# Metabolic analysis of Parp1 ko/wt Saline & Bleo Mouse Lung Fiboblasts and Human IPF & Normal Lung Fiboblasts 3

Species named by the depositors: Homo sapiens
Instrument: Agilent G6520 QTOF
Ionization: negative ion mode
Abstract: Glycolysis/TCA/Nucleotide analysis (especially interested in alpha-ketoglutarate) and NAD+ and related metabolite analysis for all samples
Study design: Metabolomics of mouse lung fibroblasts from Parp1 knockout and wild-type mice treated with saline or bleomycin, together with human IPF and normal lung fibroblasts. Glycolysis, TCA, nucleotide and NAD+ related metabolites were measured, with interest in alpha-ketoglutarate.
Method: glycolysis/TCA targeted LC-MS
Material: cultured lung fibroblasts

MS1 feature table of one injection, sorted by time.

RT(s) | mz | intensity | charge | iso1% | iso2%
1084 | 1008.003 | 8.2e2 | - | - | -
1085 | 497.980 | 2.1e3 | - | - | -
1085 | 473.937 | 1.6e3 | - | - | -
1085 | 487.282 | 8.4e2 | - | - | -
1085 | 495.926 | 8.1e2 | - | - | -
1086 | 176.983 | 1.9e3 | - | - | -
1086 | 338.993 | 1.4e3 | - | - | -
1086 | 725.104 | 1.3e3 | 1 | 36 | -
1086 | 274.050 | 1.1e3 | - | - | -
1086 | 509.913 | 1.0e3 | - | - | -
1086 | 440.026 | 8.8e2 | - | - | -
1087 | 763.060 | 1.5e3 | 1 | 37 | -
1087 | 457.963 | 1.3e3 | - | - | -
1087 | 482.003 | 9.4e2 | - | - | -
1088 | 384.030 | 3.0e3 | 1 | 21 | -
1088 | 249.036 | 2.2e3 | - | - | -
1088 | 421.997 | 1.0e3 | - | - | -
1088 | 856.978 | 9.3e2 | - | - | -
1090 | 687.057 | 1.1e3 | - | - | -
1090 | 132.866 | 9.7e2 | - | - | -
1090 | 114.923 | 8.3e2 | - | - | -
1092 | 229.012 | 2.2e3 | - | - | -
1093 | 249.034 | 2.4e3 | - | - | -
1093 | 286.909 | 1.8e3 | - | - | -
1093 | 234.920 | 8.1e2 | - | - | -
1096 | 346.057 | 1.0e3 | - | - | -
1097 | 156.941 | 9.0e2 | - | - | -
1098 | 487.283 | 1.0e3 | - | - | -
1098 | 171.137 | 1.0e3 | - | - | -
1098 | 856.977 | 7.9e2 | - | - | -
1099 | 152.938 | 1.1e3 | - | - | -
1099 | 248.882 | 9.8e2 | - | - | -
1100 | 289.069 | 1.3e3 | - | - | -
1100 | 281.246 | 1.2e3 | - | - | -
1100 | 193.053 | 9.9e2 | - | - | -
1101 | 343.071 | 3.1e3 | - | - | -
1101 | 114.925 | 1.0e3 | - | - | -
1104 | 404.996 | 2.7e3 | - | - | -
1104 | 466.995 | 1.0e3 | - | - | -
1104 | 578.878 | 8.2e2 | - | - | -
1105 | 425.014 | 2.6e3 | - | - | -
1105 | 496.893 | 9.0e2 | - | - | -
1105 | 194.940 | 8.9e2 | - | - | -
1105 | 345.086 | 7.8e2 | - | - | -
1105 | 846.925 | 7.6e2 | - | - | -
1106 | 445.011 | 2.5e3 | 1 | 16 | -
1106 | 770.995 | 2.1e3 | 1 | 41 | 37
1106 | 717.066 | 1.9e3 | 1 | 37 | -
1106 | 755.021 | 1.3e3 | - | - | -
1106 | 808.960 | 1.2e3 | - | - | -
1106 | 516.883 | 1.2e3 | - | - | -
1106 | 1081.075 | 1.1e3 | - | - | -
1106 | 518.884 | 9.6e2 | - | - | -
1106 | 480.910 | 9.2e2 | - | - | -
1107 | 422.962 | 3.0e3 | 1 | 16 | -
1107 | 135.031 | 2.3e3 | - | - | -
1107 | 482.968 | 2.3e3 | - | - | -
1107 | 406.992 | 2.1e3 | 1 | 21 | -
1107 | 261.060 | 1.5e3 | - | - | -
1107 | 792.985 | 1.1e3 | - | - | -
1107 | 828.958 | 8.3e2 | - | - | -
1107 | 500.919 | 8.0e2 | - | - | -
1107 | 327.014 | 7.6e2 | - | - | -
1108 | 353.002 | 3.1e3 | - | - | -
1108 | 444.951 | 1.9e3 | - | - | -
1108 | 496.886 | 1.1e3 | - | - | -
1108 | 273.035 | 9.0e2 | - | - | -
1108 | 844.925 | 8.7e2 | - | - | -
1108 | 259.021 | 1.2e3 | - | - | -
1108 | 210.995 | 1.1e3 | - | - | -
1108 | 459.934 | 8.5e2 | - | - | -
1109 | 532.858 | 1.3e3 | - | - | -
1109 | 267.072 | 9.5e2 | - | - | -
1109 | 504.955 | 7.6e2 | - | - | -
1110 | 116.968 | 1.5e3 | - | - | -
1110 | 390.961 | 1.4e3 | - | - | -
1110 | 534.853 | 1.2e3 | - | - | -
1111 | 210.919 | 2.1e3 | - | - | -
1111 | 189.042 | 8.3e2 | - | - | -
1112 | 233.923 | 9.2e2 | - | - | -
1113 | 275.018 | 1.6e3 | - | - | -
1114 | 843.382 | 3.3e3 | 2 | 87 | -
1114 | 208.071 | 1.0e3 | - | - | -
1116 | 325.018 | 1.2e3 | - | - | -
1116 | 470.254 | 1.1e3 | - | - | -
1116 | 346.055 | 8.8e2 | - | - | -
1117 | 156.994 | 2.9e3 | - | - | -
1117 | 281.248 | 1.2e3 | - | - | -
1117 | 92.928 | 1.0e3 | - | - | -
1117 | 1063.019 | 9.0e2 | - | - | -
1117 | 472.247 | 8.6e2 | - | - | -
1118 | 285.100 | 1.4e3 | - | - | -
1118 | 284.267 | 1.2e3 | - | - | -
1118 | 248.878 | 1.2e3 | - | - | -
1118 | 176.042 | 1.1e3 | - | - | -
1118 | 248.042 | 8.5e2 | - | - | -
1119 | 489.271 | 1.0e3 | - | - | -
1119 | 306.853 | 8.3e2 | - | - | -
1120 | 286.912 | 1.7e3 | - | - | -
1120 | 192.903 | 1.3e3 | - | - | -
